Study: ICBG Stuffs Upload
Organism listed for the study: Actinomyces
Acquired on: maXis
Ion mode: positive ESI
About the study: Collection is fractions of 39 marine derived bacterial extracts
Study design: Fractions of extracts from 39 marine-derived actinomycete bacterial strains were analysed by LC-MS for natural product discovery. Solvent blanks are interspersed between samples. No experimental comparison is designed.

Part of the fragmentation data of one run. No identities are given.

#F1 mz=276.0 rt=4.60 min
131.7 <18%> / 158.9 <19%> / 177.0 <18%> / 198.9 <27%> / 200.9 <18%> / 203.1 <18%> / 216.9 <29%> / 217.9 <24%> / 218.9 <18%> / 220.9 <22%> / 230.9 <25%> / 231.3 <22%> / 235.0 <100%> / 248.9 <18%>

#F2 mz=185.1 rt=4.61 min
90.0 <42%> / 98.0 <62%> / 107.0 <77%> / 116.9 <45%> / 121.0 <41%> / 125.0 <84%> / 125.5 <41%> / 134.0 <44%> / 134.9 <100%> / 136.9 <64%> / 137.0 <45%> / 153.0 <45%> / 157.0 <45%> / 167.0 <45%>

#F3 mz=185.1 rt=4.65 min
90.0 <64%> / 98.0 <91%> / 98.0 <48%> / 99.0 <47%> / 107.0 <100%> / 107.5 <43%> / 108.0 <58%> / 116.0 <60%> / 120.9 <35%> / 128.1 <46%> / 134.0 <87%> / 134.9 <61%> / 143.0 <50%> / 145.9 <37%>

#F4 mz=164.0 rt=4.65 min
51.1 <27%> / 84.5 <22%> / 98.0 <25%> / 107.0 <100%> / 116.0 <54%> / 126.4 <53%> / 127.0 <44%> / 134.0 <75%> / 135.5 <58%> / 138.9 <46%> / 143.0 <37%> / 151.0 <56%> / 164.0 <62%>

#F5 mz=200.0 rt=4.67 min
57.2 <31%> / 71.6 <29%> / 81.7 <27%> / 123.0 <35%> / 138.0 <32%> / 139.0 <37%> / 141.0 <59%> / 157.0 <47%> / 158.0 <49%> / 159.0 <55%> / 175.0 <100%> / 177.0 <55%> / 191.9 <28%> / 193.0 <28%>

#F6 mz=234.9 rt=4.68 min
57.0 <30%> / 121.0 <30%> / 132.9 <29%> / 140.0 <35%> / 143.0 <34%> / 154.9 <28%> / 161.9 <32%> / 169.4 <49%> / 183.9 <45%> / 184.1 <41%> / 198.9 <67%> / 216.9 <100%> / 219.0 <31%> / 235.0 <65%>

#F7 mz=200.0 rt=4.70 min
46.2 <34%> / 102.5 <32%> / 120.1 <33%> / 121.0 <38%> / 122.0 <34%> / 139.0 <68%> / 141.0 <75%> / 149.0 <34%> / 157.0 <57%> / 159.0 <92%> / 169.0 <51%> / 175.0 <100%> / 176.0 <49%> / 177.0 <98%>

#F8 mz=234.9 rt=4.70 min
61.5 <42%> / 121.0 <35%> / 158.9 <43%> / 180.9 <37%> / 185.3 <44%> / 186.9 <45%> / 198.9 <39%> / 205.9 <40%> / 216.9 <43%> / 217.0 <44%> / 218.9 <34%> / 233.0 <31%> / 235.0 <100%> / 235.0 <52%>

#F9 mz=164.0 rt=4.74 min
88.7 <51%> / 89.0 <19%> / 107.0 <40%> / 118.5 <10%> / 125.0 <100%> / 134.0 <52%> / 134.9 <37%> / 136.9 <54%> / 137.0 <51%> / 139.0 <34%> / 140.0 <35%> / 143.0 <19%> / 143.2 <33%> / 162.0 <65%>

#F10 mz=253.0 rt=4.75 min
85.2 <30%> / 128.4 <34%> / 151.0 <39%> / 188.9 <35%> / 191.9 <37%> / 198.9 <55%> / 200.9 <47%> / 208.9 <51%> / 215.4 <31%> / 216.9 <90%> / 234.9 <100%> / 236.0 <47%> / 237.9 <32%> / 253.0 <31%>

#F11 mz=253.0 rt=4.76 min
99.9 <48%> / 107.8 <65%> / 128.2 <52%> / 168.9 <48%> / 175.0 <53%> / 176.9 <50%> / 186.9 <47%> / 198.9 <47%> / 213.1 <49%> / 216.9 <100%> / 222.1 <56%> / 233.4 <64%> / 235.0 <68%> / 253.0 <86%>

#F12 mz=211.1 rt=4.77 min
99.0 <26%> / 107.0 <29%> / 116.0 <27%> / 116.9 <26%> / 125.0 <27%> / 134.0 <100%> / 134.8 <27%> / 141.0 <36%> / 143.0 <64%> / 144.0 <36%> / 144.9 <32%> / 146.9 <38%> / 155.9 <36%> / 159.0 <31%>

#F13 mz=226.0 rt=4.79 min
58.0 <38%> / 90.4 <39%> / 102.0 <38%> / 116.0 <48%> / 118.9 <42%> / 121.0 <59%> / 123.0 <42%> / 134.9 <60%> / 139.0 <96%> / 157.0 <93%> / 175.0 <60%> / 178.9 <38%> / 185.0 <100%> / 191.9 <66%>

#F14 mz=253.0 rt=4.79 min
83.6 <37%> / 173.1 <47%> / 181.9 <38%> / 188.4 <38%> / 198.9 <87%> / 199.9 <41%> / 216.9 <100%> / 218.9 <40%> / 230.9 <51%> / 232.9 <49%> / 235.0 <40%> / 235.9 <76%> / 253.0 <79%> / 253.3 <47%>

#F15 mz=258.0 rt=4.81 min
134.0 <33%> / 139.0 <27%> / 143.5 <27%> / 174.9 <26%> / 182.9 <36%> / 193.9 <25%> / 198.9 <36%> / 200.9 <43%> / 216.9 <33%> / 217.9 <25%> / 218.9 <46%> / 234.9 <100%> / 236.9 <50%> / 253.0 <36%>

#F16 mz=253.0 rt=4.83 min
97.6 <35%> / 145.1 <39%> / 176.9 <40%> / 180.9 <59%> / 181.9 <36%> / 198.9 <81%> / 212.9 <35%> / 216.9 <56%> / 222.4 <35%> / 234.9 <100%> / 236.9 <48%> / 238.9 <35%> / 248.8 <35%> / 253.0 <35%>

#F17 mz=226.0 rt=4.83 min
77.1 <32%> / 100.4 <29%> / 105.0 <49%> / 121.0 <78%> / 139.0 <71%> / 139.9 <33%> / 143.9 <28%> / 144.9 <29%> / 157.0 <100%> / 158.4 <28%> / 167.0 <30%> / 173.9 <39%> / 175.0 <38%> / 192.9 <28%>

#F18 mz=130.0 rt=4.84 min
86.7 <31%> / 116.9 <100%>

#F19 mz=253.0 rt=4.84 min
69.5 <23%> / 72.5 <19%> / 109.1 <19%> / 176.9 <21%> / 183.9 <23%> / 195.4 <18%> / 198.9 <34%> / 232.5 <19%> / 235.0 <100%> / 236.0 <19%> / 236.9 <18%> / 239.9 <23%> / 242.1 <19%> / 253.0 <20%>

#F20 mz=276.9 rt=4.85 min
50.5 <34%> / 127.9 <28%> / 155.4 <29%> / 171.0 <33%> / 178.9 <31%> / 180.9 <32%> / 181.0 <34%> / 198.9 <42%> / 216.9 <35%> / 219.0 <30%> / 235.0 <100%> / 244.4 <33%> / 252.9 <33%> / 253.0 <34%>

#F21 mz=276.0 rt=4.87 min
51.7 <60%> / 102.5 <46%> / 141.5 <79%> / 149.9 <49%> / 158.9 <93%> / 188.7 <56%> / 198.9 <54%> / 199.9 <48%> / 204.9 <47%> / 216.9 <92%> / 217.0 <56%> / 231.8 <61%> / 235.0 <100%> / 235.0 <59%>

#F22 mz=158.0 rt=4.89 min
62.0 <21%> / 65.1 <41%> / 89.0 <29%> / 98.0 <35%> / 107.0 <37%> / 117.0 <31%> / 125.0 <35%> / 134.0 <100%> / 134.9 <28%> / 143.0 <52%> / 143.5 <29%> / 145.0 <23%> / 146.0 <21%> / 155.0 <20%>

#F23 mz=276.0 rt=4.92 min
51.1 <30%> / 57.7 <35%> / 63.8 <30%> / 80.4 <34%> / 116.9 <33%> / 149.9 <30%> / 154.7 <32%> / 171.0 <30%> / 194.1 <38%> / 198.9 <40%> / 207.9 <36%> / 216.9 <61%> / 223.5 <30%> / 235.0 <100%>

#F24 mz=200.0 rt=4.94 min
66.1 <25%> / 76.0 <25%> / 121.0 <52%> / 122.9 <97%> / 139.0 <27%> / 141.0 <24%> / 153.0 <25%> / 153.0 <29%> / 154.0 <27%> / 157.0 <95%> / 175.0 <100%> / 176.0 <29%> / 177.0 <78%> / 178.0 <24%>

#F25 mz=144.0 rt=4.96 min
98.0 <50%> / 116.0 <61%> / 122.0 <34%> / 125.0 <10%> / 133.8 <5%> / 134.0 <100%> / 134.9 <56%>

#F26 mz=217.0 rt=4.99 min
93.1 <39%> / 103.1 <28%> / 107.0 <30%> / 147.0 <33%> / 159.0 <39%> / 164.9 <51%> / 173.9 <100%> / 187.5 <48%> / 188.0 <45%> / 191.9 <50%> / 193.9 <36%> / 194.9 <36%> / 201.0 <42%> / 217.2 <31%>

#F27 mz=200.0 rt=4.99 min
51.0 <32%> / 64.2 <35%> / 68.4 <35%> / 107.0 <35%> / 122.9 <100%> / 139.0 <70%> / 139.0 <67%> / 141.0 <70%> / 157.0 <38%> / 159.0 <49%> / 167.0 <35%> / 175.0 <93%> / 177.0 <73%> / 195.0 <54%>

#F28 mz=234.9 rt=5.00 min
55.1 <61%> / 56.0 <47%> / 91.4 <46%> / 135.0 <54%> / 146.9 <58%> / 149.1 <45%> / 153.0 <55%> / 185.0 <47%> / 186.9 <45%> / 192.4 <47%> / 198.9 <100%> / 216.9 <46%> / 218.9 <46%> / 234.9 <78%>

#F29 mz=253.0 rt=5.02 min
72.1 <23%> / 124.0 <23%> / 132.0 <21%> / 149.1 <23%> / 155.9 <28%> / 186.9 <22%> / 198.9 <100%> / 208.9 <21%> / 216.9 <32%> / 217.9 <23%> / 219.0 <23%> / 230.9 <22%> / 235.0 <23%> / 248.9 <22%>

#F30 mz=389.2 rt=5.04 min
203.1 <25%> / 203.3 <22%> / 244.9 <31%> / 254.1 <24%> / 266.8 <29%> / 268.9 <28%> / 272.9 <38%> / 286.2 <28%> / 290.9 <32%> / 310.9 <23%> / 357.9 <35%> / 365.6 <27%> / 370.4 <26%> / 389.2 <100%>
